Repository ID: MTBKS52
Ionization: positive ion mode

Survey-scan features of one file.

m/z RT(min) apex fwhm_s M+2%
210.155 4.02 1.4e1 2 -
653.759 4.03 5.7e1 3 -
272.104 4.03 4.0e1 2 -
155.072 4.03 1.5e1 2 -
661.253 4.04 2.8e1 2 -
1183.110 4.05 5.3e1 2 -
433.091 4.05 4.9e1 3 -
451.099 4.06 5.8e1 3 -
618.034 4.06 3.8e1 4 -
293.060 4.08 5.2e1 3 -
141.964 4.08 2.7e1 6 -
640.216 4.08 2.2e1 4 -
613.114 4.09 2.7e1 5 -
436.987 4.09 1.0e1 3 -
438.978 4.10 2.4e1 4 -
322.163 4.11 5.7e1 2 -
141.960 4.13 2.9e1 4 -
773.135 4.14 4.5e1 4 -
589.238 4.14 1.2e1 4 -
330.537 4.15 4.4e1 4 -
603.062 4.15 3.6e1 4 -
593.570 4.15 2.7e1 3 -
463.192 4.15 1.2e1 5 -
619.030 4.16 6.7e1 4 -
1747.203 4.16 5.8e1 3 -
591.573 4.16 4.1e1 3 -
569.726 4.16 3.5e1 3 -
445.088 4.16 3.4e1 4 -
1746.194 4.16 3.1e1 3 -
659.055 4.16 2.4e1 2 -
1132.209 4.16 2.4e1 3 -
446.081 4.16 1.5e1 4 -
141.056 4.16 1.3e1 3 -
610.216 4.17 4.7e1 6 -
1153.169 4.17 3.8e1 2 -
664.033 4.18 6.0e1 3 -
181.049 4.19 5.6e1 4 -
700.325 4.19 1.9e1 4 -
179.046 4.21 1.4e1 3 -
111.024 4.23 2.3e1 12 -
369.105 4.23 1.0e1 5 -
113.968 4.24 4.9e1 10 -
330.226 4.24 2.8e1 3 -
115.969 4.24 1.2e1 3 -
610.226 4.24 6.6e1 3 -
158.004 4.24 3.2e1 7 -
168.072 4.24 2.1e1 4 -
111.991 4.24 1.5e1 4 -
625.136 4.25 1.5e1 2 -
581.124 4.26 1.3e1 6 -
169.047 4.26 1.1e1 4 -
595.700 4.28 5.7e1 2 -
633.076 4.28 5.0e1 5 -
529.007 4.28 3.9e1 5 -
1247.106 4.28 2.5e1 4 -
450.088 4.28 1.5e1 3 -
317.044 4.28 1.0e1 5 -
650.036 4.29 6.3e1 4 -
1836.209 4.29 5.7e1 4 -
619.081 4.29 4.8e1 4 -
1214.178 4.29 3.2e1 4 -
1227.173 4.30 2.6e1 3 -
614.060 4.30 1.0e1 5 -
346.220 4.30 1.7e1 3 -
435.191 4.30 1.5e1 4 -
577.114 4.32 5.7e1 5 -
787.175 4.32 3.2e1 4 -
141.959 4.32 3.1e1 5 -
279.166 4.33 5.3e1 3 -
593.110 4.33 4.1e1 5 -
158.003 4.34 3.7e1 5 -
778.291 4.34 1.5e1 4 -
130.970 4.35 4.8e1 8 -
111.020 4.35 2.2e1 6 -
186.956 4.35 2.4e1 8 -
102.020 4.35 1.9e1 6 -
799.387 4.35 1.2e1 3 -
573.051 4.37 5.3e1 3 -
537.184 4.37 2.1e1 6 -
110.022 4.37 1.0e1 10 -
395.076 4.38 5.5e1 2 -
536.194 4.38 3.4e1 4 -
613.124 4.38 1.4e1 6 -
105.038 4.39 6.5e1 3 -
755.129 4.39 5.2e1 4 -
518.190 4.39 4.3e1 4 -
759.561 4.39 4.0e1 4 -
406.039 4.39 2.9e1 4 -
665.050 4.39 2.6e1 3 -
759.917 4.40 2.9e1 4 -
516.273 4.40 1.6e1 3 -
1382.261 4.41 2.4e1 2 -
791.132 4.41 5.1e1 4 -
1273.187 4.41 4.3e1 3 -
842.063 4.41 2.0e1 4 -
465.095 4.41 1.8e1 2 -
1464.157 4.42 4.7e1 4 -
786.131 4.42 4.0e1 3 -
649.103 4.42 3.2e1 4 -
1466.176 4.42 2.1e1 3 -
801.123 4.43 5.3e1 4 -
219.095 4.44 4.3e1 2 -
559.018 4.44 2.9e1 5 -
141.963 4.46 3.1e1 10 -
111.988 4.47 1.7e1 5 -
736.680 4.48 3.4e1 4 -
112.961 4.48 1.1e1 3 -
567.127 4.49 1.0e1 3 -
737.356 4.50 2.4e1 5 -
127.045 4.50 1.6e1 4 -
537.194 4.50 1.3e1 6 -
110.021 4.50 1.3e1 4 -
771.811 4.50 1.2e1 3 -
102.022 4.52 1.4e1 7 -
360.200 4.52 1.1e1 5 -
715.084 4.53 5.1e1 5 -
128.955 4.53 4.6e1 28 -
611.123 4.53 4.6e1 8 -
158.005 4.53 2.7e1 8 -
114.974 4.53 1.2e1 4 -
113.969 4.55 5.0e1 22 -
112.020 4.55 1.4e1 6 -
496.189 4.57 6.3e1 2 -
771.984 4.57 1.6e1 3 -
609.144 4.57 6.3e1 5 -
111.024 4.58 3.4e1 24 -
154.991 4.58 1.3e1 8 -
302.201 4.59 4.8e1 3 -
461.741 4.60 4.6e1 3 -
788.156 4.60 3.3e1 3 -
578.116 4.60 2.1e1 5 -
114.972 4.61 1.2e1 4 -
370.229 4.62 5.6e1 3 -
582.110 4.62 2.7e1 3 -
107.077 4.62 1.5e1 2 -
163.137 4.63 5.1e1 3 -
356.215 4.63 3.2e1 3 -
115.970 4.63 1.5e1 6 -
767.121 4.63 2.9e1 4 -
193.083 4.63 2.7e1 5 -
482.197 4.63 2.1e1 5 -
653.133 4.64 1.0e1 4 -
137.064 4.65 5.6e1 5 -
468.215 4.66 3.2e1 5 -
332.011 4.68 1.1e1 3 -
540.214 4.68 5.2e1 3 -
578.119 4.69 2.6e1 6 -
141.961 4.70 3.7e1 11 -
561.131 4.70 1.8e1 5 -
469.159 4.71 2.0e1 4 -
130.013 4.71 2.0e1 4 -
102.019 4.73 1.5e1 13 -
316.037 4.73 1.3e1 3 -
831.177 4.74 4.7e1 3 -
579.124 4.76 1.4e1 10 -
158.004 4.77 3.0e1 6 -
787.142 4.77 2.1e1 8 -
112.021 4.77 1.6e1 6 -
111.023 4.78 3.7e1 9 -
169.977 4.79 9.3e0 6 -
411.167 4.79 1.2e1 4 -
110.023 4.79 1.2e1 8 -
757.113 4.81 1.2e1 4 -
111.991 4.82 2.1e1 5 -
758.629 4.82 2.1e1 3 -
115.970 4.82 1.3e1 4 -
184.982 4.83 1.1e1 6 -
114.968 4.83 1.0e1 5 -
428.546 4.84 2.1e1 2 -
1601.289 4.85 3.9e1 2 -
833.153 4.85 3.9e1 4 -
678.044 4.85 3.5e1 4 -
159.968 4.85 1.0e1 5 -
1625.217 4.85 4.7e1 3 -
795.062 4.85 3.9e1 5 -
195.062 4.85 3.3e1 4 -
1655.246 4.85 2.4e1 3 -
763.132 4.86 3.9e1 4 -
1513.249 4.86 1.5e1 3 -
1263.238 4.87 5.5e1 3 -
1564.225 4.87 3.6e1 4 -
1512.277 4.87 3.2e1 3 -
479.075 4.87 1.3e1 5 -
1595.177 4.88 6.7e1 4 -
797.606 4.88 4.7e1 4 -
799.102 4.88 4.1e1 3 -
782.618 4.88 2.6e1 5 -
1563.253 4.88 2.2e1 4 -
829.080 4.88 1.9e1 4 -
648.035 4.89 4.5e1 5 -
785.131 4.89 4.3e1 3 -
414.038 4.89 2.6e1 3 -
650.050 4.89 1.6e1 4 -
145.932 4.90 9.1e0 3 -
158.002 4.91 2.9e1 6 -
171.993 4.91 1.1e1 4 -
663.773 4.92 1.6e1 3 -
678.138 4.93 2.1e1 4 -
578.123 4.94 4.1e1 8 -
175.144 4.94 2.5e1 3 -
